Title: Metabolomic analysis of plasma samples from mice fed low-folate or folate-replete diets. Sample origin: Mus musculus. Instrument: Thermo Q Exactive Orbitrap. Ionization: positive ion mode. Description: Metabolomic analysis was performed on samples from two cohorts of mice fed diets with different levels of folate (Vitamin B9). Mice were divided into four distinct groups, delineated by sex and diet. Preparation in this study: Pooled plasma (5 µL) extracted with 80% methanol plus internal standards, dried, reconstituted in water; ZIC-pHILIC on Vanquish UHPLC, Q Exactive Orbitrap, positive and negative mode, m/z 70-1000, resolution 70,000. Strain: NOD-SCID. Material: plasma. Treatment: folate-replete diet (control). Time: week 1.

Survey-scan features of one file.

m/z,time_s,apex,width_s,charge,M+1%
202.170,166,9.1e5,8,-,-
202.166,166,3.8e5,12,-,-
127.039,166,3.1e5,11,-,-
115.075,166,2.0e5,23,-,-
131.070,166,2.0e5,25,-,-
136.076,166,1.8e5,13,-,-
272.150,166,1.8e5,72,-,-
129.066,166,1.3e5,14,-,-
85.065,167,3.5e5,6,-,-
154.086,167,3.4e5,29,-,-
84.508,168,9.0e5,11,-,-
76.039,168,8.0e5,23,-,-
168.138,168,3.4e5,34,-,-
164.037,168,1.7e5,6,-,-
792.552,168,1.6e5,9,-,-
736.575,168,1.4e5,9,-,-
253.298,168,1.4e5,19,-,-
820.619,168,1.4e5,7,-,-
166.123,168,1.1e5,12,-,-
97.076,168,1.0e5,6,-,-
202.190,169,1.1e6,20,-,-
202.172,169,9.4e5,13,-,-
181.097,169,4.7e5,21,-,-
202.258,169,4.5e5,11,-,-
90.177,169,3.6e5,6,-,-
212.105,169,2.9e5,11,-,-
87.286,169,2.9e5,8,-,-
384.221,169,2.1e5,29,-,-
171.102,169,1.8e5,9,-,-
818.604,169,1.6e5,8,-,-
155.081,169,1.6e5,20,-,-
398.193,169,1.2e5,5,-,-
858.592,169,1.1e5,9,-,-
203.178,170,5.2e5,19,-,-
175.087,170,3.5e5,25,-,-
160.097,170,3.3e5,38,-,-
186.076,170,3.3e5,29,-,-
864.575,170,2.2e5,61,-,-
769.590,170,2.2e5,20,-,-
137.096,170,1.7e5,18,-,-
102.091,171,9.5e5,22,-,-
116.071,171,7.8e5,28,-,-
85.065,171,4.0e5,11,-,-
610.540,171,2.1e5,11,-,-
146.060,171,1.3e5,9,-,-
96.044,171,1.2e5,11,-,-
245.095,173,8.0e5,21,-,-
226.068,173,6.5e5,21,-,-
246.187,173,3.1e5,18,-,-
212.128,173,1.8e5,18,-,-
244.227,173,1.6e5,9,-,-
87.175,174,5.5e5,105,-,-
207.124,174,3.5e5,142,-,-
92.008,174,2.6e5,20,-,-
266.194,174,2.4e5,32,-,-
217.107,175,8.9e5,40,-,-
202.103,175,5.0e5,8,-,-
251.102,175,4.8e5,25,-,-
173.081,175,4.3e5,21,-,-
87.063,175,3.9e5,96,-,-
208.154,175,3.1e5,22,-,-
92.732,175,2.4e5,15,-,-
225.069,175,1.8e5,15,-,-
81.070,175,1.8e5,33,-,-
185.117,175,1.7e5,27,-,-
821.586,175,1.3e5,14,-,-
98.060,175,1.1e5,11,-,-
146.063,175,9.9e4,15,-,-
206.175,176,5.0e5,20,-,-
796.524,176,2.0e5,39,-,-
83.049,176,1.9e5,22,-,-
90.290,176,1.8e5,5,-,-
140.071,176,1.6e5,44,-,-
284.295,176,1.5e5,17,-,-
116.016,176,1.4e5,13,-,-
112.087,177,1.1e6,99,-,-
126.103,177,7.0e5,5,-,-
204.187,177,5.3e5,8,-,-
235.180,177,1.8e5,29,-,-
84.081,177,1.7e5,45,-,-
265.118,177,1.7e5,25,-,-
836.744,177,1.6e5,18,-,-
123.091,179,3.2e5,9,-,-
157.170,179,2.8e5,39,-,-
87.287,179,2.5e5,20,-,-
180.066,179,2.2e5,21,-,-
181.061,179,1.9e5,19,-,-
766.572,179,1.6e5,104,-,-
79.021,179,1.6e5,7,-,-
731.605,179,1.3e5,21,-,-
84.508,180,7.6e5,27,-,-
235.119,180,7.2e5,15,-,-
124.052,180,4.7e5,12,-,-
204.069,180,3.2e5,19,-,-
212.105,180,2.7e5,24,-,-
314.180,180,2.1e5,17,-,-
797.586,180,1.6e5,5,-,-
90.290,180,1.5e5,5,-,-
186.149,180,1.4e5,13,-,-
98.984,180,1.3e5,27,-,-
139.087,180,1.3e5,25,-,-
730.537,180,1.2e5,9,-,-
127.050,181,6.1e5,18,-,-
212.084,181,3.4e5,53,-,-
843.070,181,2.6e5,27,-,-
92.045,181,2.5e5,9,-,-
190.144,181,1.7e5,27,-,-
289.248,181,1.5e5,36,-,-
149.096,181,1.4e5,9,-,-
181.122,181,1.3e5,8,-,-
92.602,181,1.2e5,17,-,-
838.559,181,1.1e5,15,-,-
177.066,182,4.4e5,9,-,-
84.620,182,3.5e5,96,-,-
105.033,182,2.1e5,21,-,-
219.174,182,1.3e5,55,-,-
116.115,182,1.1e5,8,-,-
87.734,182,7.9e4,8,-,-
190.050,183,1.1e6,19,1,14
144.066,183,7.4e5,24,-,-
192.069,183,4.6e5,22,-,-
90.177,183,3.2e5,41,-,-
92.732,183,2.3e5,13,-,-
758.496,183,2.3e5,13,-,-
888.568,183,2.2e5,30,-,-
80.049,183,1.9e5,24,-,-
829.554,183,1.9e5,17,-,-
144.102,183,1.7e5,12,-,-
264.123,183,1.6e5,17,-,-
99.055,183,1.6e5,108,-,-
434.334,183,1.3e5,14,-,-
824.555,183,1.3e5,13,-,-
311.269,184,5.1e5,22,-,-
200.083,184,2.0e5,12,-,-
92.082,184,1.4e5,27,-,-
742.574,184,1.2e5,11,-,-
174.058,184,1.2e5,12,-,-
92.676,184,1.1e5,51,-,-
835.073,186,1.1e6,89,-,-
150.058,186,6.5e5,13,-,-
239.165,186,6.1e5,22,-,-
239.159,186,3.0e5,22,-,-
239.076,186,2.8e5,22,-,-
148.133,186,2.0e5,27,-,-
174.149,186,1.7e5,19,-,-
90.290,186,1.7e5,8,-,-
152.071,186,1.6e5,24,-,-
175.048,186,1.5e5,11,-,-
123.117,187,6.6e5,42,-,-
257.222,187,3.3e5,27,-,-
829.753,187,3.2e5,13,-,-
167.107,187,3.0e5,27,-,-
239.079,187,2.5e5,18,-,-
212.128,187,1.4e5,11,-,-
275.106,187,1.3e5,6,-,-
154.063,187,1.3e5,8,-,-
251.047,187,1.2e5,12,-,-
203.128,187,1.2e5,9,-,-
906.599,187,1.2e5,24,-,-
156.102,187,1.2e5,26,-,-
629.545,187,1.0e5,9,-,-
166.086,188,1.0e6,24,-,-
240.173,188,7.4e5,20,-,-
239.163,188,6.7e5,21,-,-
159.092,188,3.0e5,21,-,-
856.579,188,2.6e5,37,-,-
239.191,188,2.2e5,19,-,-
122.060,188,2.0e5,17,-,-
794.565,188,1.5e5,57,-,-
179.104,188,1.4e5,12,-,-
87.623,188,1.2e5,8,-,-
148.076,188,1.1e5,9,-,-
283.165,188,1.1e5,5,-,-
188.071,189,5.0e5,18,-,-
192.087,189,4.2e5,13,-,-
242.223,189,1.8e5,31,-,-
840.398,189,1.7e5,23,-,-
140.034,189,1.6e5,25,-,-
225.110,189,1.5e5,17,-,-
769.591,189,1.3e5,12,-,-
135.081,189,1.3e5,32,-,-
154.045,189,1.1e5,25,-,-
92.508,189,8.9e4,13,-,-
86.060,190,6.4e5,19,-,-
201.102,190,6.2e5,19,-,-
229.097,190,3.8e5,15,-,-
205.097,190,2.6e5,18,-,-
841.067,190,2.1e5,22,-,-
112.076,190,1.8e5,17,-,-
105.954,190,1.8e5,73,-,-
143.082,190,1.6e5,98,-,-
127.112,190,1.2e5,9,-,-
92.045,192,2.6e5,27,-,-
126.055,192,1.7e5,19,-,-
220.108,192,1.7e5,19,-,-
249.185,192,1.6e5,26,-,-
152.107,192,1.2e5,30,-,-
270.315,193,9.6e5,68,1,23
836.076,193,6.5e5,25,-,-
154.086,193,6.1e5,14,-,-
